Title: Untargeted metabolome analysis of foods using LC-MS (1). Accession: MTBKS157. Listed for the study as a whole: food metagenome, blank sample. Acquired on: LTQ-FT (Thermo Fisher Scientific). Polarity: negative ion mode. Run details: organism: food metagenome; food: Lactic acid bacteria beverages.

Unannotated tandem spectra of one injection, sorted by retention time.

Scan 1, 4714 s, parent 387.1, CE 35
MZ:
241.0 299.4 325.4 326.8 341.2 369.5 372.3
RA:
4 4 4 4 100 14 3

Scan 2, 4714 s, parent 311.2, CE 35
MZ:
170.1 183.0 184.1 197.2 198.1 211.3 213.1 224.9 239.1 241.2 248.7 249.5 265.1 267.4 275.2 283.2 293.3 311.3
RA:
5 100 16 9 7 4 4 5 11 5 5 9 8 13 5 9 81 17

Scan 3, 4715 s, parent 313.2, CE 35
MZ:
184.1 185.2 197.1 199.2 201.2 233.1 249.3 251.2 253.2 255.3 269.3 270.4 277.1 293.3 294.3 295.3 296.5 297.4
RA:
10 8 8 6 15 30 7 23 11 18 17 7 6 9 8 100 7 10

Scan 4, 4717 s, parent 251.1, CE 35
MZ:
88.8 112.9 125.0 130.8 160.9 164.2 165.0 193.0 194.3 204.9 207.1 208.1 209.2 215.0 221.0 223.2 233.1 251.2
RA:
13 22 18 10 19 12 9 17 18 12 41 31 39 33 9 21 44 100

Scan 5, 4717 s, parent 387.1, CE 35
MZ:
326.1 327.3 341.2 369.2 371.4
RA:
3 7 100 21 6

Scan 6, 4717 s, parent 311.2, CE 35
MZ:
152.9 170.1 183.0 184.0 197.0 198.1 221.1 225.3 226.0 243.6 247.4 249.1 251.2 267.2 269.4 293.2 293.9 311.2
RA:
5 6 100 17 8 9 6 8 4 5 5 11 4 29 6 87 4 16

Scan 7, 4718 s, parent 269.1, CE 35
MZ:
81.1 96.9 99.0 113.0 129.1 166.8 197.1 207.3 208.2 209.4 211.9 225.3 227.3 239.2 241.9 250.6 251.3 251.9
RA:
5 10 9 5 4 4 12 51 4 4 5 33 5 15 4 17 100 6

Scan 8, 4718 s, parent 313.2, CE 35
MZ:
171.1 185.1 197.2 201.1 223.2 233.0 236.9 251.2 253.3 255.4 267.3 269.3 277.3 283.4 293.3 294.7 295.4 297.3
RA:
5 4 10 25 4 16 3 9 9 9 10 19 15 3 5 11 100 6

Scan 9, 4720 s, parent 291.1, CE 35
MZ:
211.1 227.2 273.3
RA:
100 10 3

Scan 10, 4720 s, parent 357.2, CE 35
MZ:
257.2 283.4 285.1 311.1 313.3 323.3 339.3 340.2 341.3
RA:
4 4 5 4 6 7 100 4 16

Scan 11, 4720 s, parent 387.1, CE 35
MZ:
302.8 325.2 341.2 369.1 370.8
RA:
4 3 100 21 5

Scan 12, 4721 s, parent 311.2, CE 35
MZ:
170.0 183.0 184.0 197.1 198.0 211.1 212.1 225.1 239.2 247.1 249.3 251.2 264.8 267.2 268.2 293.2 295.3 311.3
RA:
11 95 14 12 9 11 7 4 7 10 12 4 5 9 5 100 5 20

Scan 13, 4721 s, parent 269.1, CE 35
MZ:
136.9 151.4 179.0 193.0 197.0 199.2 200.9 207.3 208.9 211.0 223.0 225.1 226.4 227.1 233.0 241.1 251.2 253.4
RA:
4 7 12 5 11 4 14 29 5 15 16 60 6 8 10 12 100 9

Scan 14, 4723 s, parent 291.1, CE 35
MZ:
211.1 227.1 272.1 273.1
RA:
100 14 4 6

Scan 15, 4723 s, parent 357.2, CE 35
MZ:
299.2 313.2 315.1 323.3 339.3 341.4
RA:
4 7 3 5 100 15

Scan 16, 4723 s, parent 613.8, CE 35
MZ:
351.2 361.5 385.5 430.0 441.2 509.4 524.0 526.3 539.1 542.8 556.1 567.2 568.3 570.4 578.4 595.3 596.1 604.1
RA:
22 29 23 27 42 20 47 33 20 41 26 88 62 82 33 100 23 38

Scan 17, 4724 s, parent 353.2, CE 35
MZ:
259.3 307.1 309.2 311.0 335.3 337.3
RA:
8 4 11 3 100 20

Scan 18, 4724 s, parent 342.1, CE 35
MZ:
114.1 118.9 143.0 179.0 180.0 185.1 279.3 283.2 297.2 298.1 311.4 323.3 324.4 325.4 326.4
RA:
3 3 9 22 10 7 4 3 13 4 5 100 37 29 6

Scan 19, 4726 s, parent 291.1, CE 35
MZ:
211.2 227.2 247.2 272.4 273.2
RA:
100 9 4 5 6

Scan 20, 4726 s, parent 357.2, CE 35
MZ:
271.3 311.1 313.2 321.1 323.3 339.3 341.3
RA:
4 3 4 4 9 100 16

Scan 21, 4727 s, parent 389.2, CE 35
MZ:
143.0 157.2 173.2 191.1 205.2 219.1 233.2 245.2 289.2 303.3 315.3 329.3 343.1 345.0 353.4 355.4 371.2 373.5
RA:
11 11 8 11 17 20 17 9 62 25 9 25 18 15 16 9 100 13

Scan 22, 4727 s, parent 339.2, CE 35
MZ:
183.0 239.2 245.4 275.4 291.1 293.2 295.2 321.3 323.2
RA:
31 4 3 3 6 3 14 100 24

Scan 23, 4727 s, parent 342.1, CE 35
MZ:
100.9 143.2 179.0 180.1 185.1 193.0 199.1 267.3 279.5 280.5 295.2 297.3 323.3 324.6 325.4 326.5
RA:
3 4 10 7 4 4 8 4 5 3 6 8 100 57 27 10

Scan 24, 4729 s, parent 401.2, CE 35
MZ:
321.3 355.3
RA:
100 8

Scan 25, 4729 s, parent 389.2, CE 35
MZ:
187.2 191.1 205.1 215.1 219.2 233.3 289.2 293.2 299.1 303.3 329.3 339.3 343.0 345.0 347.2 353.4 371.4 372.5
RA:
9 10 18 7 11 26 61 6 8 24 12 6 34 12 5 16 100 15

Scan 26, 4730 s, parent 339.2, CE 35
MZ:
183.0 197.0 291.2 293.2 295.2 303.2 311.3 321.2 322.3 323.3
RA:
38 6 6 5 4 5 3 100 4 22

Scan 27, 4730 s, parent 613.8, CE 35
MZ:
271.1 313.1 341.2 431.4 441.3 477.5 485.2 510.4 511.3 528.0 552.7 555.7 567.2 575.1 577.0 593.4 595.2 596.6
RA:
50 33 75 26 29 51 29 32 44 53 89 96 80 25 49 51 78 100

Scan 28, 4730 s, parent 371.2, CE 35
MZ:
309.2 313.0 325.0 327.1 329.4 335.2 353.3
RA:
4 4 4 11 5 8 100

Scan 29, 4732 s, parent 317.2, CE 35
MZ:
299.2
RA:
100

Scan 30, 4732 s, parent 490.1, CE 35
MZ:
394.3 443.5 444.1 452.1 454.3 455.4 481.4
RA:
3 4 4 5 100 5 4

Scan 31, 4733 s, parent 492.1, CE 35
MZ:
454.2 455.4 456.3 457.3 463.4
RA:
62 14 100 4 5

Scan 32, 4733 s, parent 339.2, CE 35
MZ:
183.0 183.9 239.2 279.2 281.0 293.2 295.1 300.5 321.3 322.4 323.3
RA:
23 5 4 4 4 8 23 4 100 4 24

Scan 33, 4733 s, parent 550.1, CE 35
MZ:
201.8 218.9 219.9 272.3 306.1 370.4 429.4 454.2 460.3 474.1 490.0 491.6 496.8 504.1 506.7 514.1 532.1 533.2
RA:
16 5 94 5 5 5 8 100 6 5 7 9 5 6 18 79 19 10

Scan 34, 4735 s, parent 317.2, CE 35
MZ:
299.2 301.3
RA:
100 3

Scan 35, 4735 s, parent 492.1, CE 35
MZ:
430.3 447.3 454.2 455.4 456.2 473.5
RA:
5 4 39 25 100 10

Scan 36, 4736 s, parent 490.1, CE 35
MZ:
443.4 444.4 454.3
RA:
4 7 100

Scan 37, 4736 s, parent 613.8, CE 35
MZ:
229.1 268.0 452.4 454.2 499.3 517.4 523.6 524.6 552.4 567.1 577.0 578.3 581.6 591.4 595.0 596.3 597.0 598.3
RA:
17 19 17 41 17 85 28 45 32 100 29 35 45 27 33 17 17 76

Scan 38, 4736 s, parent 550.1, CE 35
MZ:
201.8 219.8 220.8 264.2 398.1 440.3 442.2 454.2 460.2 462.4 478.2 490.9 494.6 504.1 505.5 514.3 531.2 532.3
RA:
13 35 6 11 8 4 9 100 10 8 5 8 10 12 6 36 12 30

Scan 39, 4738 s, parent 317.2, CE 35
MZ:
299.2
RA:
100

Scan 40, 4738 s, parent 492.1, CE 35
MZ:
178.0 421.1 445.7 448.8 454.3 455.4 456.3 473.5 474.3
RA:
5 4 6 4 49 22 100 8 5

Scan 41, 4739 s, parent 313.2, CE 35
MZ:
171.0 184.9 197.4 199.0 201.1 233.0 251.4 253.2 255.3 267.4 269.2 277.4 283.6 293.4 294.5 295.2 297.3 312.9
RA:
6 12 9 4 48 5 9 6 5 8 27 23 6 9 10 100 8 6

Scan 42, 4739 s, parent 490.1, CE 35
MZ:
394.3 444.3 446.2 452.0 454.2 460.1
RA:
4 5 3 5 100 6

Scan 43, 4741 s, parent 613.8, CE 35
MZ:
271.2 355.1 429.2 436.0 454.3 496.0 525.6 526.6 539.9 541.7 552.5 558.2 567.1 568.2 570.4 591.0 595.7 604.1
RA:
24 29 39 36 28 100 31 31 31 50 23 52 93 96 26 82 91 26

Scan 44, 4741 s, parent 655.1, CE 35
MZ:
291.1 447.3 459.6 487.5 523.4 527.7 534.4 540.2 608.9 609.6 613.5 618.6 619.3 627.3 636.8 637.6
RA:
5 100 3 4 4 4 3 3 7 4 4 4 8 77 13 3

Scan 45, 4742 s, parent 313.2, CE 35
MZ:
141.1 171.0 185.1 197.2 201.1 225.1 241.4 251.4 253.3 254.8 269.2 277.3 293.2 295.2 296.2 297.2 313.1
RA:
4 4 6 4 23 4 3 19 9 8 14 16 15 100 3 7 4

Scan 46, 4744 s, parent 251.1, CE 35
MZ:
84.8 88.9 95.9 97.0 101.0 112.8 131.0 149.0 161.0 189.1 193.9 207.2 209.3 214.9 222.0 223.3 233.2 251.1
RA:
11 6 8 8 6 6 22 9 11 8 10 35 21 15 9 20 23 100

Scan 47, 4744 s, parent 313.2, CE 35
MZ:
139.1 183.3 185.1 199.0 201.2 233.2 249.5 251.3 267.2 269.2 277.2 293.3 294.5 295.2 296.1 297.4
RA:
3 4 6 7 33 7 4 19 9 29 23 34 15 100 5 12

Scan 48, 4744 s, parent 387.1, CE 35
MZ:
327.1 341.1 345.2 351.2 368.7 369.3 371.2
RA:
3 100 4 4 8 13 9

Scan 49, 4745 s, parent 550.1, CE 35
MZ:
219.9 276.9 293.9 370.4 430.3 453.7 454.3 459.4 465.2 468.4 474.3 476.1 490.0 492.2 503.8 505.0 514.1 532.2
RA:
63 9 7 9 24 20 100 9 21 9 9 13 8 10 26 14 78 22

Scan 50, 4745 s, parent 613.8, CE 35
MZ:
283.1 295.8 302.2 431.4 468.7 485.2 488.1 497.2 511.6 516.9 525.5 526.2 529.3 538.5 566.9 567.9 595.6 596.2
RA:
7 14 12 21 8 8 16 11 12 10 7 7 7 12 29 19 100 31

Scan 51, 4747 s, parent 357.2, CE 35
MZ:
285.2 297.4 313.3 323.3 338.3 339.3 341.3
RA:
4 3 6 9 3 100 12

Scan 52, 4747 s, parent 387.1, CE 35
MZ:
341.1 341.8 343.1 368.5 369.3
RA:
100 4 4 6 20

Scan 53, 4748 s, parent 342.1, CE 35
MZ:
142.9 162.0 178.9 180.0 183.2 193.1 199.2 221.9 279.4 297.3 298.3 306.2 310.1 313.4 323.3 324.3 325.5 326.5
RA:
4 5 11 17 4 3 4 3 7 4 3 7 3 3 100 68 23 11

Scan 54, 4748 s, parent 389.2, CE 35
MZ:
171.2 173.0 187.2 215.2 219.2 233.1 243.3 289.0 303.3 311.4 329.2 343.1 345.4 353.3 370.2 371.3 372.2 374.5
RA:
11 7 9 8 13 28 9 8 65 7 13 25 9 16 8 100 17 13

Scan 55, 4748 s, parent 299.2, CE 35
MZ:
92.8 143.0 209.2 235.4 237.1 239.2 251.2 253.3 255.2 256.3 263.2 263.9 271.2 281.2 283.3
RA:
7 5 5 3 6 4 3 9 100 12 14 4 5 56 23

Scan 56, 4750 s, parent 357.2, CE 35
MZ:
229.2 271.1 285.2 297.4 311.3 313.0 315.3 323.4 339.3 341.2
RA:
4 3 4 5 7 3 4 8 100 18

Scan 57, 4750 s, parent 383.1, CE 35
MZ:
161.0 165.3 183.8 199.2 204.9 312.3 321.4 323.2 337.1 338.2 339.3 340.5 341.2 347.1 351.3 364.6 365.4 367.4
RA:
3 3 3 5 4 6 9 58 10 4 17 3 100 13 5 16 28 7

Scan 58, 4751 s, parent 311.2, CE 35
MZ:
164.8 170.1 183.0 183.9 197.0 225.3 237.2 239.2 241.2 249.3 251.2 265.1 267.3 269.1 283.1 293.2 311.2
RA:
4 5 100 18 9 3 4 7 3 10 6 3 15 4 4 90 18

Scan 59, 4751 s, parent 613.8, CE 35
MZ:
208.1 333.2 371.5 422.3 466.2 469.2 522.2 525.0 526.4 537.1 545.1 551.8 567.5 568.4 577.0 578.3 595.2 595.9
RA:
25 19 24 18 16 28 32 22 23 30 25 16 17 30 28 100 38 52

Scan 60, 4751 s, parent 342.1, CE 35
MZ:
100.9 143.1 160.9 178.9 179.9 183.1 186.1 199.0 213.1 267.4 279.2 296.3 297.3 298.1 323.4 324.2 325.3 326.2
RA:
4 4 4 16 23 6 9 6 6 6 9 6 9 9 100 42 26 4

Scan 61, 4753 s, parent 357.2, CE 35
MZ:
271.1 311.1 313.2 323.2 339.3 341.4
RA:
4 4 5 8 100 12

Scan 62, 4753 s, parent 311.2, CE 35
MZ:
123.0 170.0 183.0 183.9 197.2 198.0 225.1 227.1 239.3 247.2 249.3 251.1 253.2 267.1 275.5 283.3 293.3 311.3
RA:
3 7 88 21 7 7 6 3 12 9 14 3 7 18 6 4 100 28

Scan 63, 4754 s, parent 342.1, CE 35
MZ:
100.9 143.0 150.0 161.2 162.1 178.8 180.1 279.5 296.1 297.5 298.4 305.4 306.3 314.3 323.3 324.4 325.3 326.1
RA:
3 6 6 5 4 10 9 8 5 16 5 4 5 3 100 29 19 4

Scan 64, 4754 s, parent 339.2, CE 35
MZ:
183.1 184.0 295.2 321.2 322.1 323.3
RA:
25 4 7 100 5 23

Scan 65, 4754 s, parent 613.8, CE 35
MZ:
271.6 348.2 431.5 455.3 457.1 497.4 523.4 530.3 553.0 555.3 563.2 565.6 567.0 577.0 592.0 595.6 596.2 596.8
RA:
18 37 27 37 18 18 24 19 55 50 54 32 80 21 39 30 100 31

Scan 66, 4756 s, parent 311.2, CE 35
MZ:
140.9 169.9 181.1 183.0 184.0 197.2 198.1 212.1 213.1 225.0 239.4 249.2 251.1 267.3 274.3 283.2 293.2 311.3
RA:
4 5 3 100 28 7 8 4 3 8 13 14 5 11 3 6 76 21

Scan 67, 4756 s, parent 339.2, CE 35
MZ:
169.9 183.0 184.0 253.2 291.2 293.2 295.0 321.3 323.3
RA:
3 25 6 5 4 5 6 100 18

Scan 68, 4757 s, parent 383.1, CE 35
MZ:
161.1 221.0 293.1 323.2 337.1 339.1 341.1 343.0 347.1 365.2
RA:
3 3 3 37 8 13 100 4 6 12

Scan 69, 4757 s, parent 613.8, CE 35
MZ:
455.0 491.2 517.9 523.2 525.2 539.8 542.1 543.0 552.0 553.8 567.1 568.1 569.2 577.2 590.0 595.3 596.9 604.4
RA:
100 37 20 25 71 38 41 19 21 30 97 39 35 28 57 72 22 38

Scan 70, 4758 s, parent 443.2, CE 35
MZ:
257.1 259.3 353.3 381.2 383.7 387.5 396.3 397.2 398.2 399.3 401.3 405.2 406.2 407.2 408.1 408.8 424.8 425.6
RA:
7 7 8 13 9 11 9 44 18 21 12 16 32 100 40 7 32 16

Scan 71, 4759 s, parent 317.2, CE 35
MZ:
299.3
RA:
100

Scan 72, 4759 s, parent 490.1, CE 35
MZ:
444.1 446.0 454.2 455.3 471.3 472.3
RA:
9 5 100 3 3 4

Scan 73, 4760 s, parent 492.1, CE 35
MZ:
446.3 447.4 454.3 455.4 456.4 473.5 474.4 482.3
RA:
6 4 49 20 100 7 8 5

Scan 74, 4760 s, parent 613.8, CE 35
MZ:
268.1 357.4 409.4 447.5 493.4 509.6 521.9 529.1 531.4 555.8 567.0 568.2 569.3 577.4 595.3 596.2 598.8 604.4
RA:
61 55 45 59 99 65 70 91 78 62 74 69 100 69 74 48 66 89
